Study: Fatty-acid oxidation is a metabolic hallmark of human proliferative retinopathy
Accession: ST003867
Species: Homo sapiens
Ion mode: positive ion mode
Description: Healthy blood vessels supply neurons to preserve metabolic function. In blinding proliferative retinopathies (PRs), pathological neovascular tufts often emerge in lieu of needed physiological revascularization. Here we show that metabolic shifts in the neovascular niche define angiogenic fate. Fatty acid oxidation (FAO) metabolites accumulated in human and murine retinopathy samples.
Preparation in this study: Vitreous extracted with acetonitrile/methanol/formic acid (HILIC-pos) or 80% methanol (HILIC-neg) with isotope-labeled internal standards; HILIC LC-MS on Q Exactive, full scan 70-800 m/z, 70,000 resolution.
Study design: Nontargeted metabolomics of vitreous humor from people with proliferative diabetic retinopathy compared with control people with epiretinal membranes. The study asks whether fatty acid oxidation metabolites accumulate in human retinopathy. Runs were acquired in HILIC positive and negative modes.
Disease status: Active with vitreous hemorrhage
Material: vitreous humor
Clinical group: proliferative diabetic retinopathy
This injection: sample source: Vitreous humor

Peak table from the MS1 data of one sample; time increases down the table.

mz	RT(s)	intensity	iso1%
97.969	321	1.3e5	-
160.079	321	1.3e5	-
138.995	322	4.4e5	-
139.988	322	1.3e5	-
163.042	322	6.1e5	-
157.072	322	5.7e5	-
271.075	322	2.8e5	12
243.046	322	2.5e5	-
347.095	322	1.2e5	-
245.074	323	7.7e5	9
159.030	323	3.8e5	-
74.096	323	1.3e6	-
100.112	323	3.0e5	-
226.111	323	2.7e5	-
127.039	323	1.3e5	-
335.095	324	9.0e5	12
505.389	324	1.4e5	43
171.149	324	1.8e6	-
118.065	324	1.8e6	-
550.628	324	1.1e6	33
249.157	324	7.2e5	16
209.165	324	6.9e5	17
334.112	324	6.3e5	12
228.172	324	4.0e5	10
133.032	325	3.6e5	-
214.084	325	3.1e5	-
372.066	325	2.6e5	20
214.094	325	2.4e5	-
163.042	325	1.6e6	-
114.091	325	1.0e6	-
522.597	325	3.9e5	30
226.111	325	2.6e5	-
168.065	325	2.1e5	-
776.558	325	1.6e5	54
172.956	326	5.4e5	-
107.070	326	2.1e5	-
277.089	326	2.0e5	-
312.130	326	1.5e6	13
180.088	326	9.5e5	7
138.995	326	6.1e5	-
113.964	326	6.1e5	-
159.030	326	4.2e5	-
159.969	326	3.5e5	-
154.990	326	3.3e5	-
139.963	326	2.0e5	-
97.969	326	2.0e5	-
131.930	326	1.8e5	-
222.097	326	1.8e5	-
174.953	326	1.7e5	-
283.011	326	1.6e5	-
181.988	326	1.2e5	-
752.559	327	3.6e5	47
748.527	327	1.8e5	48
111.020	327	1.5e5	-
778.573	327	1.2e5	48
98.512	327	1.1e6	-
382.022	327	5.4e5	14
750.543	327	3.2e5	57
350.093	327	3.0e5	-
180.990	327	2.9e5	-
141.004	327	2.3e5	-
186.981	327	1.3e5	-
77.039	327	1.3e5	-
110.020	328	1.6e6	-
724.527	328	6.2e5	38
423.048	328	6.1e5	18
184.985	328	3.6e5	-
139.988	328	2.6e5	-
89.507	328	2.2e5	-
373.172	328	1.7e5	-
110.522	328	1.3e5	-
792.553	328	1.3e5	-
83.060	329	1.8e6	-
157.097	329	1.4e6	11
350.095	329	5.9e5	-
709.117	329	5.9e5	40
152.066	329	5.9e5	-
112.050	329	5.2e5	-
115.087	329	5.1e5	-
491.374	329	1.2e5	-
186.076	329	5.7e5	-
152.057	329	4.4e5	-
553.177	329	4.4e5	29
768.553	329	4.3e5	54
86.060	329	4.2e5	-
479.152	329	3.6e5	25
138.055	329	3.3e5	-
152.062	329	2.4e5	-
208.072	329	2.3e5	-
766.537	329	1.8e5	-
123.068	329	1.8e5	-
529.148	329	1.5e5	-
764.522	329	1.5e5	27
350.106	329	1.2e5	-
152.067	330	1.4e6	-
74.096	330	1.3e6	-
145.097	330	4.3e5	-
126.055	330	1.9e5	-
109.052	330	1.7e5	-
162.076	330	1.7e5	-
350.073	330	7.2e5	-
328.089	330	1.8e5	-
536.165	330	1.5e5	-
148.060	330	1.4e5	-
305.134	330	1.2e5	-
141.018	330	1.1e5	-
479.166	331	1.1e6	-
204.087	331	7.9e5	-
134.060	331	3.2e5	-
124.076	331	3.0e5	-
740.522	331	2.3e5	43
129.054	331	2.2e5	-
305.087	331	1.7e5	-
151.063	331	1.6e5	-
87.519	331	3.3e5	-
329.101	331	1.8e5	-
367.062	332	1.1e6	-
384.115	332	6.7e5	-
108.044	332	3.2e5	-
428.062	332	2.7e5	-
72.798	332	1.9e5	-
109.052	332	1.9e5	-
130.086	332	1.3e5	-
86.281	332	1.3e5	-
480.169	332	3.1e5	-
151.857	332	1.8e5	-
693.144	332	1.7e5	-
369.129	332	1.3e5	-
141.000	333	1.7e6	-
173.128	333	6.4e5	-
152.284	333	5.8e5	-
151.858	333	3.4e5	-
373.171	333	2.1e5	-
373.150	333	1.6e5	-
115.075	333	1.5e5	-
330.107	333	9.2e5	20
328.113	333	4.4e5	-
330.139	333	4.3e5	-
257.113	333	3.8e5	11
342.139	333	3.1e5	-
111.063	333	2.6e5	-
746.569	333	2.5e5	-
162.076	333	2.1e5	-
82.024	333	2.0e5	-
376.267	333	1.6e5	-
658.206	333	1.4e5	-
376.168	333	1.4e5	-
744.553	333	1.4e5	-
77.038	333	1.2e5	-
302.143	333	1.2e5	-
347.133	334	6.1e5	-
346.127	334	2.9e5	-
345.141	334	2.5e5	-
139.042	334	3.6e5	-
718.538	334	2.8e5	-
345.120	334	2.4e5	-
350.830	334	1.8e5	-
109.052	334	1.4e5	-
288.108	334	1.4e5	-
193.097	334	1.3e5	-
368.063	334	1.3e5	-
111.044	334	1.2e5	-
372.140	335	1.1e6	-
174.052	335	3.7e5	-
327.069	335	3.3e5	-
423.025	335	3.1e5	-
108.044	335	2.7e5	-
107.070	335	2.1e5	-
214.084	335	1.6e5	-
323.121	335	7.2e5	-
301.139	335	5.2e5	-
295.102	335	2.7e5	-
106.050	335	1.6e5	-
393.240	335	1.2e5	-
350.074	336	6.3e5	-
350.075	336	4.0e5	-
351.082	336	3.5e5	-
139.112	336	1.3e5	-
161.096	336	1.3e5	-
507.182	336	1.7e5	-
214.084	336	1.7e5	-
145.032	336	1.4e5	-
152.121	336	1.4e5	-
180.087	336	1.3e5	-
77.039	336	1.2e5	-
152.074	337	1.1e6	-
181.053	337	6.7e5	-
163.042	337	3.1e5	-
265.118	337	1.6e5	-
99.080	337	3.0e5	-
401.192	337	2.9e5	25
136.062	337	2.2e5	-
158.096	337	2.1e5	-
427.207	337	1.5e5	-
376.168	337	1.2e5	-
152.076	338	4.2e5	-
350.100	338	2.2e5	-
348.069	338	1.6e5	-
535.400	338	1.5e5	-
368.057	338	5.1e5	-
